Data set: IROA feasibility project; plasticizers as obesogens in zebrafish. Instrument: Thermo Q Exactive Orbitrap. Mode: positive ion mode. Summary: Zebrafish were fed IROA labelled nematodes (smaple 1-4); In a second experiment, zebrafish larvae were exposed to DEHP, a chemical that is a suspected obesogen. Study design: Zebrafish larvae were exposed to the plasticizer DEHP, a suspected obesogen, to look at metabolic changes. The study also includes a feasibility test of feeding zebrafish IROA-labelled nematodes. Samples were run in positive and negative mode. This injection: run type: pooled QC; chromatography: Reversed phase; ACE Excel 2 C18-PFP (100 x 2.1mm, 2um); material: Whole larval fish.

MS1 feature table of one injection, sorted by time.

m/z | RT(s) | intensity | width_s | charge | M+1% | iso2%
193.973 | 662 | 5.1e4 | 89 | - | - | -
200.073 | 662 | 3.6e4 | 3 | - | - | -
102.062 | 663 | 7.6e4 | 3 | - | - | -
155.143 | 663 | 3.4e4 | 11 | - | - | -
261.109 | 663 | 3.5e5 | 3 | 1 | 16 | -
186.019 | 663 | 6.0e4 | 77 | - | - | -
239.127 | 663 | 1.1e5 | 3 | 1 | 14 | -
83.517 | 663 | 6.3e4 | 2 | - | - | -
163.075 | 664 | 7.0e4 | 3 | - | - | -
163.038 | 664 | 4.5e4 | 3 | - | - | -
353.228 | 665 | 3.3e5 | 2 | 1 | 20 | -
313.236 | 665 | 3.3e5 | 2 | 1 | 23 | -
205.614 | 665 | 3.1e5 | 2 | 2 | 24 | -
295.227 | 665 | 2.4e5 | 2 | 1 | 21 | -
226.128 | 665 | 1.5e5 | 2 | 2 | 32 | -
327.141 | 665 | 1.2e5 | 3 | 1 | 15 | -
185.115 | 665 | 9.7e4 | 28 | 1 | 13 | -
284.961 | 665 | 6.1e4 | 2 | - | - | -
286.958 | 665 | 5.7e4 | 2 | - | - | -
348.275 | 665 | 5.5e4 | 2 | 1 | 27 | -
385.183 | 665 | 3.5e4 | 2 | - | - | -
82.022 | 665 | 1.4e5 | 2 | - | - | -
405.285 | 666 | 1.8e5 | 4 | 1 | 27 | -
222.119 | 666 | 6.7e4 | 4 | - | - | -
192.138 | 666 | 1.2e5 | 3 | 1 | 19 | -
195.174 | 666 | 3.1e5 | 2 | 1 | 15 | -
235.166 | 666 | 2.8e5 | 2 | 1 | 13 | -
177.164 | 666 | 1.6e5 | 2 | 1 | 14 | -
88.023 | 666 | 1.6e5 | 9 | - | - | -
221.132 | 666 | 6.5e4 | 2 | - | - | -
213.185 | 666 | 4.4e4 | 2 | - | - | -
82.022 | 667 | 1.6e5 | 2 | - | - | -
199.169 | 667 | 7.1e4 | 2 | 1 | 17 | -
181.086 | 667 | 8.6e4 | 4 | - | - | -
73.532 | 667 | 7.1e4 | 8 | - | - | -
99.014 | 667 | 5.0e4 | 15 | - | - | -
79.018 | 668 | 3.4e5 | 11 | - | - | -
616.460 | 668 | 7.3e4 | 5 | 1 | 35 | -
90.507 | 668 | 6.3e4 | 5 | - | - | -
83.517 | 668 | 6.3e4 | 6 | - | - | -
163.111 | 669 | 2.6e5 | 2 | 1 | 12 | -
82.022 | 669 | 1.6e5 | 6 | - | - | -
102.061 | 669 | 8.5e4 | 45 | - | - | -
90.548 | 669 | 6.2e4 | 14 | - | - | -
181.041 | 670 | 2.4e5 | 3 | 2 | 20 | -
169.533 | 670 | 1.0e5 | 2 | 2 | 19 | -
160.527 | 670 | 1.0e5 | 3 | 2 | 16 | -
224.063 | 670 | 8.2e4 | 3 | - | - | -
225.059 | 670 | 5.4e4 | 2 | 1 | 16 | -
263.055 | 670 | 4.6e4 | 3 | 1 | 22 | -
325.027 | 670 | 3.5e4 | 3 | - | - | -
171.138 | 671 | 8.6e4 | 4 | 1 | 15 | -
73.532 | 671 | 5.8e4 | 2 | - | - | -
157.122 | 671 | 5.4e4 | 10 | - | - | -
89.507 | 671 | 1.3e5 | 4 | - | - | -
88.039 | 671 | 3.7e4 | 3 | - | - | -
178.035 | 671 | 1.3e5 | 2 | - | - | -
312.142 | 671 | 9.5e4 | 2 | 1 | 20 | -
116.034 | 671 | 5.3e4 | 2 | - | - | -
172.169 | 671 | 3.4e5 | 3 | 1 | 12 | -
149.521 | 671 | 6.5e4 | 2 | - | - | -
132.029 | 671 | 4.1e4 | 2 | - | - | -
83.517 | 672 | 5.9e4 | 3 | - | - | -
341.158 | 672 | 4.4e4 | 3 | - | - | -
88.023 | 673 | 1.4e5 | 3 | - | - | -
90.507 | 673 | 6.4e4 | 4 | - | - | -
73.532 | 673 | 6.3e4 | 2 | - | - | -
102.006 | 674 | 8.1e4 | 10 | - | - | -
90.503 | 674 | 6.0e4 | 10 | - | - | -
102.063 | 674 | 4.2e4 | 1 | - | - | -
155.106 | 674 | 1.4e5 | 3 | 1 | 10 | -
216.232 | 674 | 4.3e4 | 2 | - | - | -
83.517 | 674 | 6.1e4 | 4 | - | - | -
88.023 | 675 | 1.5e5 | 2 | - | - | -
82.022 | 676 | 1.5e5 | 3 | - | - | -
111.055 | 676 | 3.7e4 | 104 | - | - | -
197.153 | 676 | 1.5e5 | 3 | 1 | 14 | -
168.085 | 676 | 6.9e4 | 2 | 2 | 21 | -
73.532 | 676 | 6.0e4 | 9 | - | - | -
215.163 | 677 | 3.3e5 | 3 | 1 | 14 | -
155.143 | 677 | 3.6e4 | 4 | - | - | -
99.014 | 677 | 4.5e4 | 25 | - | - | -
195.174 | 677 | 4.4e4 | 3 | - | - | -
102.063 | 677 | 6.1e4 | 3 | - | - | -
90.550 | 677 | 4.2e4 | 4 | - | - | -
178.035 | 678 | 1.3e5 | 2 | - | - | -
312.141 | 678 | 7.6e4 | 2 | 1 | 17 | -
201.112 | 678 | 4.7e4 | 5 | - | - | -
244.226 | 678 | 4.4e4 | 2 | - | - | -
116.034 | 678 | 4.2e4 | 2 | - | - | -
138.013 | 678 | 3.8e4 | 2 | - | - | -
149.521 | 678 | 6.3e4 | 2 | - | - | -
132.029 | 678 | 4.6e4 | 2 | - | - | -
88.039 | 678 | 3.4e4 | 2 | - | - | -
90.507 | 679 | 5.6e4 | 6 | - | - | -
89.507 | 679 | 1.3e5 | 3 | - | - | -
88.023 | 680 | 1.4e5 | 4 | - | - | -
266.152 | 682 | 1.1e5 | 14 | - | - | -
169.122 | 682 | 7.3e4 | 3 | 1 | 13 | -
89.507 | 682 | 1.2e5 | 6 | - | - | -
268.187 | 682 | 5.8e4 | 14 | - | - | -
79.018 | 683 | 2.8e5 | 3 | - | - | -
123.049 | 684 | 1.3e5 | 73 | - | - | -
131.533 | 684 | 6.3e4 | 7 | - | - | -
331.248 | 684 | 5.9e4 | 3 | 1 | 21 | -
215.163 | 684 | 3.8e4 | 3 | - | - | -
82.022 | 684 | 1.4e5 | 6 | - | - | -
205.179 | 684 | 9.2e4 | 2 | 1 | 14 | -
163.093 | 684 | 4.6e4 | 2 | 2 | 17 | -
83.517 | 685 | 5.9e4 | 4 | - | - | -
225.195 | 685 | 1.5e5 | 3 | 1 | 17 | -
181.122 | 685 | 5.9e4 | 3 | 1 | 16 | -
73.532 | 685 | 6.1e4 | 3 | - | - | -
317.195 | 687 | 3.7e4 | 2 | - | - | -
90.504 | 687 | 5.1e4 | 35 | - | - | -
73.532 | 687 | 5.1e4 | 1 | - | - | -
674.507 | 687 | 4.0e4 | 5 | - | - | -
89.507 | 688 | 1.2e5 | 7 | - | - | -
102.006 | 688 | 7.4e4 | 7 | - | - | -
424.327 | 689 | 1.6e5 | 5 | 1 | 24 | -
429.282 | 689 | 5.6e4 | 5 | 1 | 27 | -
407.299 | 690 | 5.0e4 | 5 | 1 | 27 | -
83.037 | 690 | 4.4e4 | 30 | - | - | -
79.018 | 691 | 2.9e5 | 11 | - | - | -
82.022 | 691 | 1.2e5 | 1 | - | - | -
245.174 | 691 | 8.1e4 | 3 | 1 | 11 | -
255.156 | 692 | 4.5e4 | 2 | - | - | -
88.023 | 692 | 1.3e5 | 5 | - | - | -
82.022 | 692 | 1.2e5 | 2 | - | - | -
195.137 | 692 | 7.1e4 | 3 | - | - | -
213.148 | 692 | 4.0e4 | 3 | - | - | -
151.075 | 693 | 1.8e5 | 4 | 1 | 10 | -
73.532 | 693 | 5.6e4 | 3 | - | - | -
172.169 | 693 | 4.1e4 | 3 | - | - | -
230.247 | 693 | 4.7e4 | 3 | - | - | -
169.159 | 694 | 8.3e4 | 10 | 1 | 13 | -
376.201 | 695 | 3.0e5 | 3 | 1 | 24 | 4
229.143 | 695 | 8.8e4 | 3 | - | - | -
289.175 | 695 | 5.0e4 | 3 | - | - | -
83.517 | 695 | 4.9e4 | 7 | - | - | -
73.532 | 696 | 5.4e4 | 1 | - | - | -
293.109 | 696 | 4.3e4 | 3 | - | - | -
102.007 | 697 | 6.7e4 | 27 | - | - | -
90.507 | 697 | 6.3e4 | 43 | - | - | -
137.132 | 698 | 1.5e5 | 3 | 1 | 12 | -
79.018 | 698 | 2.7e5 | 8 | - | - | -
88.023 | 698 | 1.2e5 | 2 | - | - | -
81.070 | 698 | 3.8e4 | 3 | - | - | -
169.122 | 699 | 5.9e4 | 7 | 1 | 16 | -
348.275 | 700 | 3.5e4 | 3 | - | - | -
88.023 | 700 | 1.3e5 | 2 | - | - | -
255.158 | 700 | 5.6e4 | 3 | 1 | 13 | -
90.548 | 700 | 4.6e4 | 16 | - | - | -
353.228 | 700 | 3.4e5 | 4 | 1 | 22 | 4
313.236 | 700 | 3.0e5 | 3 | 1 | 20 | 3
205.615 | 700 | 2.5e5 | 4 | 2 | 23 | -
82.022 | 700 | 1.2e5 | 3 | - | - | -
225.148 | 701 | 1.7e5 | 3 | 1 | 12 | -
88.023 | 702 | 1.3e5 | 5 | - | - | -
73.532 | 702 | 5.9e4 | 4 | - | - | -
109.101 | 704 | 5.7e4 | 4 | - | - | -
155.106 | 705 | 1.4e5 | 3 | 1 | 9 | -
247.130 | 705 | 5.7e4 | 3 | 1 | 16 | -
83.517 | 705 | 4.8e4 | 3 | - | - | -
82.022 | 706 | 1.2e5 | 41 | - | - | -
88.023 | 706 | 1.3e5 | 2 | - | - | -
213.148 | 707 | 1.1e5 | 3 | 1 | 13 | -
295.190 | 707 | 8.0e4 | 3 | 1 | 21 | -
99.014 | 708 | 3.5e4 | 12 | - | - | -
79.018 | 708 | 2.5e5 | 5 | - | - | -
73.532 | 708 | 5.1e4 | 3 | - | - | -
305.171 | 709 | 4.2e4 | 3 | 1 | 19 | -
265.178 | 709 | 3.6e4 | 3 | 1 | 12 | -
88.023 | 709 | 1.2e5 | 3 | - | - | -
837.257 | 709 | 5.4e4 | 3 | 1 | 53 | -
299.185 | 709 | 4.4e4 | 2 | - | - | -
89.507 | 710 | 1.0e5 | 3 | - | - | -
172.169 | 711 | 6.9e4 | 3 | - | - | -
73.532 | 711 | 4.6e4 | 3 | - | - | -
209.154 | 712 | 1.2e5 | 3 | 1 | 15 | -
79.018 | 713 | 2.3e5 | 2 | - | - | -
88.023 | 713 | 1.2e5 | 10 | - | - | -
99.014 | 713 | 3.4e4 | 19 | - | - | -
188.062 | 714 | 6.5e4 | 3 | 2 | 21 | -
102.062 | 714 | 5.5e4 | 4 | - | - | -
176.554 | 714 | 3.4e4 | 3 | - | - | -
83.517 | 714 | 4.0e4 | 5 | - | - | -
73.532 | 715 | 4.7e4 | 2 | - | - | -
487.322 | 715 | 4.0e4 | 5 | - | - | -
141.071 | 715 | 5.4e4 | 80 | - | - | -
186.185 | 716 | 6.3e4 | 3 | 1 | 13 | -
90.548 | 716 | 3.8e4 | 39 | - | - | -
482.370 | 716 | 2.1e5 | 5 | 1 | 27 | -
465.340 | 716 | 6.2e4 | 5 | 1 | 27 | -
171.138 | 716 | 1.4e5 | 4 | 1 | 11 | -
73.532 | 717 | 4.9e4 | 1 | - | - | -
265.178 | 717 | 3.9e4 | 2 | - | - | -
83.517 | 718 | 3.7e4 | 3 | - | - | -
73.532 | 718 | 4.1e4 | 4 | - | - | -
139.111 | 718 | 1.0e5 | 3 | - | - | -
